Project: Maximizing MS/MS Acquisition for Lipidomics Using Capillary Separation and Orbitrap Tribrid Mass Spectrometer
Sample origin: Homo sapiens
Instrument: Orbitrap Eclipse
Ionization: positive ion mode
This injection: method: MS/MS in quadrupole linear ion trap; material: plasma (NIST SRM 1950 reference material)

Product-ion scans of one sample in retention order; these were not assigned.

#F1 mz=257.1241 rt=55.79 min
minor (<25%): 83.0670; 89.0950
major (>25%): 54.9680; 57.0111; 68.9871; 71.0270; 81.0730; 95.0740; 121.0790; 183.0190

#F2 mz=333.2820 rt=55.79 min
minor (<25%): 81.0500
major (>25%): 57.0230; 71.0460; 97.0160; 119.0431; 133.0560; 149.0330; 197.1001; 291.1300; 315.2320

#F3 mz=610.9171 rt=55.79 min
minor (<25%): 73.0890; 286.0850; 384.7731; 514.7531; 542.7051
major (>25%): 355.0630; 356.0771; 426.8400; 468.9650; 510.8540

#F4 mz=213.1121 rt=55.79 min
minor (<25%): 83.0530; 95.0841; 109.1140; 111.0510; 127.0900
major (>25%): 54.9431; 57.0041; 69.0470; 156.9700; 213.1120

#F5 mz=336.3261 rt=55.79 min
major (>25%): 68.8870; 81.0460; 83.0260; 85.0120; 89.0081; 97.0930; 111.0800; 136.9860; 150.0990; 319.2131

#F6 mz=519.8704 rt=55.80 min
minor (<25%): 240.2580; 298.8190; 416.0230
major (>25%): 239.0680; 299.2491; 300.0280; 359.9901; 477.6790; 495.6650; 496.0421

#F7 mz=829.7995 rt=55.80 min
minor (<25%): 95.0700; 123.1041; 225.2400; 272.3331; 645.4280; 646.6280; 811.8200
major (>25%): 184.0080; 523.5680; 570.5110

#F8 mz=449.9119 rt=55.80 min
minor (<25%): 208.9750; 211.1130; 213.0720; 320.7740; 322.9630; 355.3910; 381.8720
major (>25%): 99.0030; 354.9540; 363.9040

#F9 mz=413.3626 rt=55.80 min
major (>25%): 70.9810; 85.0941; 97.0430; 101.1290; 119.0231; 129.0700; 147.0041; 149.1270; 239.1121; 267.0480

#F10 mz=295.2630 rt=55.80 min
minor (<25%): 57.0031; 73.0151; 221.1050; 226.9821; 229.0780; 249.1160
major (>25%): 91.0551; 224.9890

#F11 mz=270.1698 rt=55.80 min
minor (<25%): 58.0021
major (>25%): 57.0020; 68.9870; 71.0651; 99.0201; 99.9750; 153.9491; 158.0211; 227.9240; 252.0730

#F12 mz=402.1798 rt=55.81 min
major (>25%): 71.0551; 148.9000; 166.9900; 223.0551; 226.0320; 227.0110; 227.8910; 240.1260; 296.9671; 298.1590

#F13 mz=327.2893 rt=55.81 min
minor (<25%): 56.9610; 70.9990; 94.9970; 152.9940; 175.0180; 228.1360; 250.8771; 251.2781
major (>25%): 98.9670; 233.0960

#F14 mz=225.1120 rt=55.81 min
minor (<25%): 68.9850; 78.9850; 99.0200; 109.0890; 137.0980; 146.9880; 209.0340
major (>25%): 54.9201; 81.0860; 105.0161

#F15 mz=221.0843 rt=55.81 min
minor (<25%): 56.9500; 74.9970; 93.0930; 135.0900; 177.0640; 208.8480; 209.1940
major (>25%): 73.0441; 91.0360; 149.0090

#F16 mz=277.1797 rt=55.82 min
minor (<25%): 107.9581; 205.1461; 250.0421
major (>25%): 56.9220; 57.9801; 59.9080; 157.9610; 218.0860; 222.0811; 236.0850

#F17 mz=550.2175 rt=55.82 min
minor (<25%): 222.1121; 223.1060; 240.0060; 241.0060; 383.7880; 510.9330
major (>25%): 356.7260; 384.7500; 426.8280; 468.9341

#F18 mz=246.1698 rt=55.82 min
minor (<25%): 54.9580; 73.0201; 80.9190; 97.0810; 162.0180; 199.9960
major (>25%): 69.0100; 83.0131; 115.1050; 246.1660

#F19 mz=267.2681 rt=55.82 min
minor (<25%): 69.0091; 81.0390; 83.0620; 95.0580; 97.0830; 109.0880; 123.1251; 149.1150; 249.1620
major (>25%): 56.9711

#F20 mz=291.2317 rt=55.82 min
minor (<25%): 57.0440; 58.9650; 83.0711; 95.0220; 104.9590; 109.0260; 122.9941; 212.9171
major (>25%): 121.0630; 197.0690

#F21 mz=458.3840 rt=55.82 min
minor (<25%): 88.0800; 153.0550; 180.9010; 185.2130; 315.1370; 359.1521; 379.3730
major (>25%): 127.0370; 199.1531; 203.0770

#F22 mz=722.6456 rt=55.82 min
minor (<25%): 146.9471; 183.9590; 186.0810; 257.3110; 454.8051; 482.9610; 494.4080; 514.8021
major (>25%): 74.0540; 598.5250

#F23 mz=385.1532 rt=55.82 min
minor (<25%): 57.0660; 73.0430; 100.9860; 226.0361; 241.0751
major (>25%): 111.0120; 128.9931; 147.0201; 226.8861; 355.0950

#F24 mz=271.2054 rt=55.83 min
major (>25%): 55.0491; 56.9750; 71.0090; 88.0800; 95.1080; 130.0290; 141.9810; 197.1311; 229.0220; 253.0701

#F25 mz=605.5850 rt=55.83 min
minor (<25%): 69.0080; 95.0890; 97.1120; 265.0090; 415.9490; 521.8881
major (>25%): 299.2880; 346.3130; 563.7800; 570.6160

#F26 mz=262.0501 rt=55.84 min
minor (<25%): 56.9280; 115.0321; 140.9080; 172.0110; 190.0060; 219.9670; 234.1061
major (>25%): 158.8900; 159.8810; 177.8340

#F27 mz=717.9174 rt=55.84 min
major (>25%): 386.7751; 401.7891; 428.8340; 470.8270; 485.8370; 512.8981; 517.0540; 544.9210; 581.0021; 607.9841

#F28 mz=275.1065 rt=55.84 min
minor (<25%): 57.0261; 95.0510; 123.1360; 149.0640; 161.0151; 201.1010; 229.2150; 257.1380
major (>25%): 105.0530; 197.1210

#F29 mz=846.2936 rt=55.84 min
minor (<25%): 166.9580
major (>25%): 221.0830; 225.1460; 239.1880; 286.3150; 295.0620; 299.1931; 313.1280; 354.8840; 549.4821

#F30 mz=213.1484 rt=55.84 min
minor (<25%): 83.0960; 121.0171; 185.0750; 195.0611
major (>25%): 54.9160; 69.0321; 99.0681; 111.0970; 141.0951; 157.0390

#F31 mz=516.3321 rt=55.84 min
minor (<25%): 56.9450; 74.0560; 85.0490; 119.0680; 127.1340; 155.0480; 281.0990; 481.4000
major (>25%): 102.1261; 327.3170

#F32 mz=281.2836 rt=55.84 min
minor (<25%): 220.8911
major (>25%): 69.0190; 72.9741; 91.0881; 95.1120; 109.0860; 123.1261; 150.9860; 265.0340; 266.8920

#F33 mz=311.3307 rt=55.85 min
minor (<25%): 56.9090; 69.0420; 73.0380; 83.0801; 91.0780; 226.9541; 238.2470
major (>25%): 221.0580; 225.0791; 239.0280

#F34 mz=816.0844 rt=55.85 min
minor (<25%): 425.0800; 466.9010; 481.8430; 521.7861; 523.8160; 524.8160; 582.8660
major (>25%): 184.0251; 354.7701; 550.9561

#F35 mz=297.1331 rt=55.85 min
minor (<25%): 54.9290; 56.9711; 68.9910; 81.0940; 226.0421; 281.0210; 282.9680
major (>25%): 91.0401; 225.1470; 227.0161

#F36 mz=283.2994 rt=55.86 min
minor (<25%): 54.9711; 56.9841
major (>25%): 88.0611; 142.0370

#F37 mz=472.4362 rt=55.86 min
minor (<25%): 57.0071; 141.9631; 389.0051; 401.4710; 412.1100
major (>25%): 74.0280; 230.9760; 356.9180; 374.9490; 402.8271

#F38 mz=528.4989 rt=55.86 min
minor (<25%): 80.9661; 85.0080; 86.1211; 132.9981; 328.7320; 487.1161; 511.3900
major (>25%): 102.0900; 104.0640; 184.0181

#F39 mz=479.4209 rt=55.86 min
minor (<25%): 223.1750; 301.0040; 372.0470
major (>25%): 88.0651; 142.0760; 149.0460; 167.0251; 225.9870; 227.0810; 239.0520

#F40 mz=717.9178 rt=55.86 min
major (>25%): 184.1111; 384.6580; 428.6841; 429.7850; 468.8440; 513.8140; 524.7990; 581.8981; 608.9841; 658.8710

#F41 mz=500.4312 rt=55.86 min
minor (<25%): 75.0820; 159.0110; 202.1371; 202.9881; 265.2620; 334.8860; 439.5210; 445.4391; 483.2410
major (>25%): 74.0581

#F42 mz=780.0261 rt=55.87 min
major (>25%): 109.1170; 184.0511; 429.9550; 514.9330; 525.8940; 546.9741; 597.5071; 610.3150; 708.6990; 761.9970

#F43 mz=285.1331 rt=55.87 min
minor (<25%): 54.9151; 270.7870
major (>25%): 56.9211; 95.1071; 99.0010; 125.0400; 141.9630; 143.0690; 144.0520; 268.8520

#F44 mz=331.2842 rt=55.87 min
minor (<25%): 71.0721; 85.0101; 91.0621; 94.9510; 313.0590; 313.3761
major (>25%): 56.9320; 99.0530; 228.9651; 270.9840

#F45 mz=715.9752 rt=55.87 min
major (>25%): 356.6660; 384.8340; 426.8110; 441.7740; 468.8630; 510.9471; 514.8810; 542.9660; 578.9540; 606.0021

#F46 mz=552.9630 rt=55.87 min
minor (<25%): 223.1460; 238.9760; 383.6510; 425.7080; 510.9780
major (>25%): 356.7620; 384.7720; 426.8650; 468.9041

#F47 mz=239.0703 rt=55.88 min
minor (<25%): 81.0810; 95.1010; 109.0720; 133.0781
major (>25%): 56.9610; 73.0310; 89.0741; 91.0270; 105.0210; 221.0701

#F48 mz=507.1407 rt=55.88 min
minor (<25%): 123.9470; 354.3040; 412.2730; 466.0890; 479.6810; 490.2830
major (>25%): 123.0080; 353.8560; 381.7680; 423.9590

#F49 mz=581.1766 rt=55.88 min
minor (<25%): 353.8841; 424.2240; 539.7421
major (>25%): 197.1390; 381.7710; 412.1440; 423.7501; 465.7830; 507.9350; 549.9180

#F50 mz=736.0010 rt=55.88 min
major (>25%): 102.1201; 183.9941; 383.6790; 467.7960; 509.8830; 524.8091; 551.9490; 584.1500; 618.8961; 658.0300

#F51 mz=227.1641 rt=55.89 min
minor (<25%): 56.9300; 69.0081; 72.9861; 95.0910; 100.1110; 107.0970; 120.9821; 135.0881
major (>25%): 55.0650; 83.0151

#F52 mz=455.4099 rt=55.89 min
minor (<25%): 56.9110; 71.0480; 101.9640; 213.1351; 356.7360; 413.7410
major (>25%): 149.0160; 231.1810; 357.7630; 385.6850

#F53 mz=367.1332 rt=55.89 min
minor (<25%): 58.9700; 86.9951; 88.0830; 325.9420; 350.0601; 353.7090; 354.1320
major (>25%): 101.0030; 197.0630; 198.0990

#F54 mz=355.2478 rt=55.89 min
minor (<25%): 57.0491; 148.9330; 165.1470; 249.1581; 267.0080; 268.9691; 277.1760
major (>25%): 72.9800; 91.0431; 285.0710

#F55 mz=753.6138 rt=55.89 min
minor (<25%): 85.9850; 186.0190; 382.6761; 398.7440; 424.8240
major (>25%): 184.0820; 184.9830

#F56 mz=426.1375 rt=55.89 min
minor (<25%): 101.1011; 230.9140; 288.9751; 348.9901; 366.3940; 369.7330
major (>25%): 228.9131; 271.0490; 355.7110; 383.7470

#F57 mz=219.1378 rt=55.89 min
minor (<25%): 44.9071; 54.9690; 84.0611; 101.0480; 111.0311; 112.0170; 173.8120; 174.1460
major (>25%): 100.0441; 155.9850

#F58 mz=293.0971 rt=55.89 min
minor (<25%): 56.9530; 58.9280; 94.8600; 197.1450; 233.0700; 236.9730; 275.0530
major (>25%): 101.0750; 122.9510; 148.9160

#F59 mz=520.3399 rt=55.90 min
minor (<25%): 74.0000; 159.0821; 200.1510; 298.9001; 300.0880; 502.1040; 502.5060
major (>25%): 102.0960; 104.0480; 184.0390

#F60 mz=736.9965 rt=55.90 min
major (>25%): 356.7550; 426.7680; 441.6750; 468.9040; 511.0001; 514.8900; 525.6360; 526.0060; 552.8701; 658.9570

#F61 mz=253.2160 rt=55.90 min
major (>25%): 56.9911; 68.9260; 81.1040; 95.0521; 98.9670; 109.1480; 123.1350; 140.9590; 197.1350; 228.8820

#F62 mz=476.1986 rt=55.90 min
major (>25%): 88.0390; 142.0621; 222.1440; 225.0920; 241.2040; 296.0440; 297.0760; 300.0291; 301.1291; 372.1050

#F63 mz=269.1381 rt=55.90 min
minor (<25%): 56.0180; 83.0890; 154.1021; 158.0611; 182.0000; 196.0150
major (>25%): 54.9310; 56.9640; 99.0580; 100.0690

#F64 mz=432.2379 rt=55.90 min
minor (<25%): 74.0190; 99.0110; 102.1370; 139.0450; 147.1130; 167.0421; 360.9610; 362.1980
major (>25%): 119.0260; 135.0590

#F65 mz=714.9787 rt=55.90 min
major (>25%): 383.7160; 425.8450; 467.8230; 509.7840; 510.1180; 513.9070; 541.8990; 577.9340; 591.0250; 605.0770

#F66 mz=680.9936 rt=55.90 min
minor (<25%): 386.7380
major (>25%): 388.7711; 430.9910; 472.9060; 487.6500; 513.9360; 515.0150; 529.7581; 556.9200; 557.3221

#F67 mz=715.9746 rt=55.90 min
major (>25%): 385.7610; 426.9141; 427.8791; 468.8830; 469.8120; 511.8940; 522.9260; 543.9140; 580.0040; 607.0161

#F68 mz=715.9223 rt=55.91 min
minor (<25%): 591.9660
major (>25%): 356.8320; 384.7151; 426.7880; 468.7981; 483.8661; 510.9370; 542.8911; 579.0610; 606.0340

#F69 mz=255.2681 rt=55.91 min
major (>25%): 54.9111; 56.9690; 69.0860; 71.0340; 83.0460; 95.0190; 97.1360; 111.0630; 135.0381; 195.0421

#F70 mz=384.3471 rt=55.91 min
minor (<25%): 56.9480; 58.8971; 80.9860; 97.1000; 198.1111; 303.2260; 321.1780; 328.2590; 338.2380
major (>25%): 356.7690

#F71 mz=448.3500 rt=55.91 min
minor (<25%): 72.9010; 84.9790; 91.1260; 98.9980; 358.9250; 360.8931; 362.2480
major (>25%): 148.9780; 150.0070; 361.8380

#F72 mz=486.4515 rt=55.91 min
minor (<25%): 87.9951; 102.0760; 129.0201; 202.2550; 277.0010; 358.9130; 373.6901; 402.7600; 422.1160
major (>25%): 60.0191

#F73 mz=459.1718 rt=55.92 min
major (>25%): 149.1290; 159.0410; 167.0800; 221.0891; 222.1170; 224.9311; 226.0980; 239.0590; 240.0130; 299.9701

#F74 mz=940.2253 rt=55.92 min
minor (<25%): 469.6580
major (>25%): 356.6721; 384.8000; 412.8310; 454.8830; 496.9340; 511.9030; 538.9670; 620.8950; 621.2590

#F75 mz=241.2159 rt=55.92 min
major (>25%): 54.9500; 56.9701; 69.0390; 83.0151; 95.0820; 97.0040; 110.9821; 121.0260; 185.1500; 223.0950

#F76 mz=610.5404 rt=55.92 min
minor (<25%): 73.0080; 221.1200; 239.0930; 337.3130; 575.5120
major (>25%): 284.9810; 299.0270; 354.9540; 355.3000; 610.5400

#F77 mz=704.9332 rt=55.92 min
minor (<25%): 124.9600; 185.0150; 384.6870; 412.7271; 454.7010; 511.7330; 538.7720; 539.1080
major (>25%): 183.9991; 620.9030

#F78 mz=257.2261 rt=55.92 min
major (>25%): 57.0191; 69.0210; 71.0260; 83.0291; 95.0220; 121.0550; 154.9341; 183.1080; 201.1950; 229.1000

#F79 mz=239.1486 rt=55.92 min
minor (<25%): 69.0311; 95.1110; 109.1040; 121.1480; 135.0771; 177.0350; 181.0320; 220.0921
major (>25%): 58.9670; 237.1591

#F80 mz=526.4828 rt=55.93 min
minor (<25%): 183.9170; 257.2591; 371.8101; 372.9540; 442.9490; 508.3840
major (>25%): 89.0510; 100.0920; 133.0741; 400.7170

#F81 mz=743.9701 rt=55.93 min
minor (<25%): 384.7350; 427.9750; 525.9510
major (>25%): 412.8750; 454.7851; 469.8080; 496.7600; 511.8470; 538.9241; 620.9030

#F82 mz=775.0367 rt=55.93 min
major (>25%): 315.2810; 383.7730; 425.8800; 467.8500; 509.9261; 513.8400; 541.9310; 577.9650; 604.9410; 714.9761

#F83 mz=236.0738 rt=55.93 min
minor (<25%): 58.0210; 76.9810; 102.0450; 105.0581; 179.1010
major (>25%): 56.9751; 95.0960; 140.9580; 180.0490; 219.0211

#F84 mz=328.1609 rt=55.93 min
minor (<25%): 56.9950; 83.0201; 91.0230; 98.9510; 227.0491; 251.0861; 310.1731
major (>25%): 221.2260; 224.9950; 239.0540

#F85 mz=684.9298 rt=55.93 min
minor (<25%): 429.1140; 476.7520
major (>25%): 355.0060; 355.8410; 356.2080; 358.9821; 360.0000; 430.1140; 518.8750; 620.9210

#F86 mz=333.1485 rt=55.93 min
minor (<25%): 56.9690; 70.9961; 119.0280; 149.0091; 291.2291; 315.2850; 317.9921
major (>25%): 97.0231; 133.0311; 197.1010

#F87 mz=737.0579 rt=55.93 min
minor (<25%): 584.8380; 616.8690
major (>25%): 356.8000; 384.9160; 426.7151; 468.7870; 510.9350; 525.8390; 553.0210; 659.0450

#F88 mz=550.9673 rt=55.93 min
minor (<25%): 222.0430; 225.0430; 240.1160; 370.0670; 508.9530
major (>25%): 221.0291; 239.0820; 382.7411; 424.8401; 466.8831

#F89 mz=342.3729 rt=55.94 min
minor (<25%): 55.0491; 71.0470; 72.9431; 74.0790; 81.0150; 91.1110; 100.0610
major (>25%): 56.9320; 84.9560; 99.0960

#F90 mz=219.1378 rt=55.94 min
minor (<25%): 77.0501; 77.9570; 105.0740; 105.9790; 160.0030
major (>25%): 95.0981; 96.0640; 141.0741; 141.9810; 177.9480

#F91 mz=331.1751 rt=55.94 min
minor (<25%): 56.9641; 71.1040; 81.0500; 90.9871; 91.9730; 95.0470; 149.0460; 229.0260; 313.2281
major (>25%): 98.9881

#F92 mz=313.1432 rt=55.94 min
major (>25%): 54.9001; 56.9300; 71.0080; 81.0150; 91.1031; 121.0521; 139.0721; 149.0090; 203.1100; 226.0591

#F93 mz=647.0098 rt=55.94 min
major (>25%): 380.9801; 398.7791; 422.5180; 440.7201; 456.0831; 482.8321; 507.0570; 521.9600; 549.1830; 580.9270

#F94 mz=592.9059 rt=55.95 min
minor (<25%): 508.8770
major (>25%): 356.6871; 382.4071; 384.8590; 399.6940; 426.7701; 441.6741; 468.8250; 511.0130; 522.8821

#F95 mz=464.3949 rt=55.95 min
minor (<25%): 73.0430; 91.0940; 149.0470; 171.0360; 342.9920; 358.7860; 359.1081; 360.2000
major (>25%): 361.0230; 431.1340

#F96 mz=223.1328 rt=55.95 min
minor (<25%): 56.9250; 75.0061; 91.0140; 93.0001; 95.0550; 120.9650; 177.0440; 209.0551
major (>25%): 72.9951; 149.0011

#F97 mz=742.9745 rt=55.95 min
minor (<25%): 184.0071; 509.8970; 524.7770
major (>25%): 411.7010; 426.7400; 453.8750; 495.8310; 510.9240; 537.9510; 619.9460

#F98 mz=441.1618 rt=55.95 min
minor (<25%): 71.0951; 102.1390; 356.7270; 357.0480; 370.7220; 371.1700; 381.1731; 398.8280
major (>25%): 99.0461; 352.1341

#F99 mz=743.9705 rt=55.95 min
minor (<25%): 184.0521; 527.9870
major (>25%): 286.2430; 414.7260; 456.7600; 498.7371; 513.8350; 539.9741; 540.9650; 622.9590

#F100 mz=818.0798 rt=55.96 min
minor (<25%): 385.0470; 584.8610
major (>25%): 183.9990; 356.7120; 384.7010; 426.7550; 468.9370; 510.9531; 526.0760; 552.9900

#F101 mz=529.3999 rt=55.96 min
minor (<25%): 59.9821; 85.9950; 88.0520; 103.0751; 144.9980; 346.2970; 411.1521; 511.3781
major (>25%): 104.0891; 184.0930

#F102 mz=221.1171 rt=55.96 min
minor (<25%): 56.9310; 74.9191; 94.9970; 161.9821; 166.0101; 180.0410
major (>25%): 72.9520; 74.0370; 91.0011; 91.9921

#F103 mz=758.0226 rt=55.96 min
minor (<25%): 281.0710; 355.1970; 359.0640; 384.7430; 415.0730; 426.9120; 525.8281; 552.9171
major (>25%): 183.9971; 299.0470

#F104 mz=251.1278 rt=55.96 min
minor (<25%): 57.0280; 95.0420; 98.9850; 119.9520; 121.0780; 148.9391; 153.0230; 195.1181; 233.0520
major (>25%): 59.0620

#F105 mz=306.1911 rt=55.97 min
minor (<25%): 55.0261; 73.0060; 88.1130; 111.1290; 121.1290; 203.2450; 227.0931; 259.9610; 264.0430
major (>25%): 99.0250

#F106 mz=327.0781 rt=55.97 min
minor (<25%): 57.0280; 73.0330; 90.9850; 98.9631; 111.1230; 175.1011; 227.1720
major (>25%): 221.0701; 225.0690; 239.1320

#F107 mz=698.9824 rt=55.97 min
major (>25%): 167.0650; 221.1281; 221.9690; 224.9630; 239.0920; 240.0070; 295.1811; 296.0710; 299.0780; 300.1381

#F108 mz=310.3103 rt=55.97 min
minor (<25%): 80.9410; 233.1800; 293.1551
major (>25%): 56.9870; 58.9510; 69.0291; 83.0831; 97.0830; 101.0790; 123.0381

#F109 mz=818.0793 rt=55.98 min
major (>25%): 183.9890; 355.1280; 385.8640; 427.7780; 511.8280; 527.8510; 538.8710; 553.0120; 553.9750; 712.9540

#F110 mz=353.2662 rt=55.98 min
major (>25%): 56.9400; 68.9990; 85.0680; 97.0100; 99.0480; 109.0160; 111.0981; 121.1601; 233.1470; 334.8370

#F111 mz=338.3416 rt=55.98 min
major (>25%): 57.0600; 83.1140; 100.0790; 111.0920; 182.1850; 210.2160; 213.1350; 249.2620; 267.1251; 276.9460

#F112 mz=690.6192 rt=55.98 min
major (>25%): 97.0930; 102.1040; 147.1441; 178.9980; 184.1241; 356.6901; 422.7191; 464.7001; 506.9070; 549.1450

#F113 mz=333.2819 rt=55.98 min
major (>25%): 56.9920; 70.9360; 95.0210; 97.0250; 118.9750; 121.0670; 133.0681; 149.0040; 197.0961; 315.2180

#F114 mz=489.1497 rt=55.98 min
minor (<25%): 163.0221; 376.6960; 429.1341
major (>25%): 104.9090; 123.0840; 252.9160; 359.0571; 400.9250; 411.1400; 418.8760

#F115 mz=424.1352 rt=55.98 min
minor (<25%): 56.9850; 115.0500; 209.9741; 354.0010; 355.7350; 381.6871; 382.0410; 406.2801; 407.2350
major (>25%): 99.0210

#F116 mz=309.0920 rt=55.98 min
minor (<25%): 56.9650; 68.9560; 117.0781; 165.0451; 212.9610; 249.2391; 267.0170; 290.9310
major (>25%): 58.9981; 123.0191

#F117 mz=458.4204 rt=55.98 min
minor (<25%): 369.2610; 398.2361
major (>25%): 88.1100; 109.0891; 181.0300; 199.1251; 203.1030; 308.1670; 356.7010; 358.7350

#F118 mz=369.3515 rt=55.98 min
major (>25%): 71.0681; 72.9751; 91.0700; 101.1210; 111.0441; 129.0000; 147.0461; 284.9880; 355.0750; 357.7810
